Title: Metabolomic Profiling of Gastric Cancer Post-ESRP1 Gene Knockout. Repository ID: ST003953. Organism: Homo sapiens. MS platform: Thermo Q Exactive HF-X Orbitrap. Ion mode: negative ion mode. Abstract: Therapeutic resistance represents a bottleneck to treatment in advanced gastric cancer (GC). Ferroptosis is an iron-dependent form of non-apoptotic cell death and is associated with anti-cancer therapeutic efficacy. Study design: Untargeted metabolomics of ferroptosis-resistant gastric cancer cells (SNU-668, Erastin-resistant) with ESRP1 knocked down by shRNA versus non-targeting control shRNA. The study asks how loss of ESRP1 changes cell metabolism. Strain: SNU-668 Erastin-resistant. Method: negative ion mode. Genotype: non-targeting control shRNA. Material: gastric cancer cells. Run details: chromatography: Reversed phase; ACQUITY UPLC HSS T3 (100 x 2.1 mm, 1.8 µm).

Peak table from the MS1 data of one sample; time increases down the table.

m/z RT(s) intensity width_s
206.9078 440 4.3e6 6
156.8648 440 4.2e6 7
182.9294 441 4.0e8 6
160.8411 441 4.1e7 4
186.9239 441 2.0e7 6
286.8814 441 1.9e7 5
164.8352 441 1.3e7 4
152.9720 441 8.2e6 9
290.8757 441 6.5e6 5
278.8496 441 6.1e7 4
276.8525 441 5.1e7 5
374.7693 441 7.0e6 4
282.8441 441 6.7e6 4
265.8540 441 6.4e6 5
313.7950 441 4.1e6 5
249.8335 442 9.0e7 4
131.8889 442 2.3e7 3
372.7721 442 8.4e6 4
308.8000 442 7.1e6 6
329.7842 442 6.5e6 5
257.8222 442 5.3e6 4
138.9200 442 1.5e8 7
251.8306 442 1.3e8 4
142.9143 442 3.0e7 7
156.9110 442 2.8e7 6
263.8567 442 2.4e7 6
139.9207 442 2.1e7 7
347.7503 442 1.8e7 4
345.7532 442 1.7e7 4
301.7690 442 1.0e7 4
346.7539 442 7.4e6 4
426.6797 442 6.8e6 4
422.6855 442 5.5e6 4
406.7166 442 5.4e6 5
432.7143 442 4.7e6 4
326.7660 442 4.6e6 5
370.7750 442 4.2e6 4
351.7448 442 4.0e6 4
224.8115 443 2.6e8 4
128.8911 443 1.9e8 5
